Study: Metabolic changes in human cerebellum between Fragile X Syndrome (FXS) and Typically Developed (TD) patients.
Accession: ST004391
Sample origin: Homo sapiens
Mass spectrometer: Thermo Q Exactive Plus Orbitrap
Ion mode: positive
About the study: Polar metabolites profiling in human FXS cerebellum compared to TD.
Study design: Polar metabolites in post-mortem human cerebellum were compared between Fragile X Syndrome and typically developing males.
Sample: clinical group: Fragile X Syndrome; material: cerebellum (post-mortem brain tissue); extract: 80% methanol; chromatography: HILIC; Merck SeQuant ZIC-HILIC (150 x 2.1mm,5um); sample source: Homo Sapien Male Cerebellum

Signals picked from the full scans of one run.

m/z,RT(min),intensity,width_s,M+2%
113.108,14.91,1.7e6,12,-
88.076,14.98,5.2e6,10,-
90.092,15.00,4.9e5,10,-
133.076,15.00,2.8e5,16,-
74.097,15.08,7.3e6,13,-
111.092,15.12,3.9e5,20,-
122.081,15.15,1.9e6,38,-
118.086,15.15,3.3e5,10,-
95.061,15.15,2.9e5,17,-
90.092,15.22,5.4e5,30,-
74.097,15.34,7.3e6,20,-
123.055,15.34,4.2e5,52,-
95.061,15.34,2.9e5,45,-
123.040,15.39,3.4e5,15,-
74.097,15.42,7.1e6,6,-
111.092,15.42,4.1e5,16,-
74.097,15.46,7.3e6,10,-
133.076,15.49,2.9e5,10,-
113.108,15.51,1.7e6,38,-
88.076,15.56,5.3e6,6,-
122.081,15.56,1.9e6,12,-
74.097,15.58,6.9e6,6,-
136.022,15.61,2.4e5,67,-
90.092,15.66,5.0e5,7,-
130.159,15.75,6.7e5,39,-
111.092,15.78,4.4e5,12,-
74.097,15.80,7.4e6,12,-
90.092,15.80,5.2e5,10,-
74.097,15.85,7.5e6,7,-
74.097,15.90,7.3e6,10,-
111.092,15.90,4.9e5,12,-
90.092,15.92,5.1e5,6,-
123.040,15.92,3.3e5,19,-
123.055,16.02,4.2e5,23,-
111.092,16.02,4.1e5,6,-
133.076,16.02,3.3e5,31,-
90.092,16.07,5.3e5,17,-
122.081,16.12,1.7e6,20,-
74.097,16.14,7.3e6,6,-
123.055,16.17,4.4e5,19,-
88.076,16.21,5.7e6,6,-
104.107,16.31,8.4e5,6,-
132.077,16.31,3.8e5,7,-
122.081,16.34,1.8e6,12,-
74.097,16.36,7.7e6,22,-
